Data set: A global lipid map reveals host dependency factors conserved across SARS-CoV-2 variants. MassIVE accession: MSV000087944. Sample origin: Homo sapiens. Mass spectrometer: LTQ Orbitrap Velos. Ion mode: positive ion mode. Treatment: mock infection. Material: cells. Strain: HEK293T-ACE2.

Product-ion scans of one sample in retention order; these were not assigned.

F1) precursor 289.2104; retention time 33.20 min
271.2737 ... 100;
261.2302 ... 20;
258.0917 ... 10;
229.0358 ... 18;
227.1686 ... 60;
222.1696 ... 6;
219.2439 ... 21;
213.1997 ... 7;
207.2060 ... 7;
206.2410 ... 16;
203.2602 ... 31;
193.2228 ... 9;
189.0187 ... 13;
175.1655 ... 8;
137.0338 ... 7;
109.1107 ... 7;
107.0937 ... 10;
95.0930 ... 11

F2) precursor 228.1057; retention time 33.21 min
211.0692 ... 82;
210.2406 ... 55;
193.0671 ... 25;
186.9684 ... 100;
186.0568 ... 23;
182.0068 ... 10;
175.1308 ... 9;
170.0593 ... 16;
168.0167 ... 6;
151.0072 ... 5;
126.0529 ... 9;
102.1350 ... 7

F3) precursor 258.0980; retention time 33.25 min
258.0982 ... 100;
165.9849 ... 1;
165.8169 ... 1;
152.9797 ... 1;
150.8346 ... 1;
115.1265 ... 1

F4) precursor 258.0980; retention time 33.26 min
241.1760 ... 100;
229.9552 ... 14;
226.1152 ... 26;
216.8965 ... 42;
216.0008 ... 47;
214.0470 ... 73;
212.9202 ... 20;
212.1877 ... 41;
200.0898 ... 70;
199.2038 ... 40;
197.8089 ... 69;
195.9999 ... 33;
182.0705 ... 29;
158.1309 ... 29;
129.0949 ... 12;
123.1350 ... 45;
95.0871 ... 24

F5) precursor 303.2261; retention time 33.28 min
294.2813 ... 24;
286.9882 ... 4;
286.0917 ... 25;
285.2666 ... 100;
275.8703 ... 6;
275.2025 ... 11;
261.1486 ... 27;
257.2234 ... 12;
245.0004 ... 10;
244.1542 ... 8;
243.1117 ... 9;
226.0073 ... 8;
215.1896 ... 4;
212.9366 ... 12;
212.2504 ... 5;
205.0876 ... 6;
183.0294 ... 9;
77.1075 ... 6

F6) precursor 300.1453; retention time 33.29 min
291.7309 ... 16;
283.2404 ... 100;
282.2305 ... 71;
280.8737 ... 25;
256.2108 ... 20;
255.2962 ... 11;
253.3021 ... 11;
239.9264 ... 23;
226.1505 ... 11;
225.1977 ... 24;
221.2731 ... 10;
215.0974 ... 12;
212.0015 ... 13;
207.1132 ... 7;
205.9809 ... 8;
205.0891 ... 7;
186.0016 ... 15;
159.0718 ... 16

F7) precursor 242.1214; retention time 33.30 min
225.2708 ... 61;
224.2011 ... 100;
214.1230 ... 18;
210.2019 ... 7;
200.9770 ... 9;
200.0452 ... 6;
199.0677 ... 17;
198.0268 ... 27;
182.0399 ... 52;
181.0566 ... 6;
163.0995 ... 12;
130.0743 ... 7;
123.0552 ... 5;
97.0567 ... 6

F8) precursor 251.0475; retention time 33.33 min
233.1028 ... 100;
215.2180 ... 8;
209.1849 ... 11;
205.1545 ... 12;
191.1360 ... 27;
187.1833 ... 19;
167.0902 ... 5;
153.1663 ... 5;
151.0997 ... 13;
150.0938 ... 6;
149.1589 ... 6;
135.0346 ... 5;
134.0655 ... 79;
133.1482 ... 59;
132.1086 ... 77;
118.1317 ... 43;
117.1195 ... 10;
95.1145 ... 9

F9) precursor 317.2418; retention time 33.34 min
300.1948 ... 40;
299.0708 ... 100;
290.3114 ... 9;
289.1097 ... 16;
281.0674 ... 6;
275.0809 ... 6;
274.1872 ... 8;
271.3005 ... 15;
257.1213 ... 8;
255.9918 ... 8;
253.8695 ... 7;
253.2074 ... 5;
201.0676 ... 11;
185.1442 ... 4;
169.1064 ... 6;
129.1557 ... 4;
105.0776 ... 12

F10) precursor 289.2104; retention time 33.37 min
271.2096 ... 100;
261.2741 ... 16;
247.0933 ... 8;
245.2632 ... 4;
232.1591 ... 12;
231.2543 ... 26;
230.1424 ... 4;
229.1472 ... 27;
211.1408 ... 7;
201.2500 ... 5;
175.1062 ... 8;
137.1538 ... 10;
117.1143 ... 10;
95.1168 ... 4

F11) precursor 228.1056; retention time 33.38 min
210.9955 ... 100;
210.0604 ... 25;
193.2117 ... 19;
192.1762 ... 8;
187.0542 ... 60;
186.0984 ... 8;
184.2285 ... 5;
183.2342 ... 6;
182.0822 ... 29;
175.1474 ... 5;
168.1086 ... 7;
139.0726 ... 9

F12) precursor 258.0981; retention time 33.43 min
258.0983 ... 100;
251.1553 ... 1;
216.2379 ... 1;
197.0875 ... 1;
182.9028 ... 1;
166.9972 ... 1;
157.1057 ... 1;
129.9035 ... 1;
128.1251 ... 1;
109.1133 ... 1;
108.0472 ... 1;
104.0582 ... 1
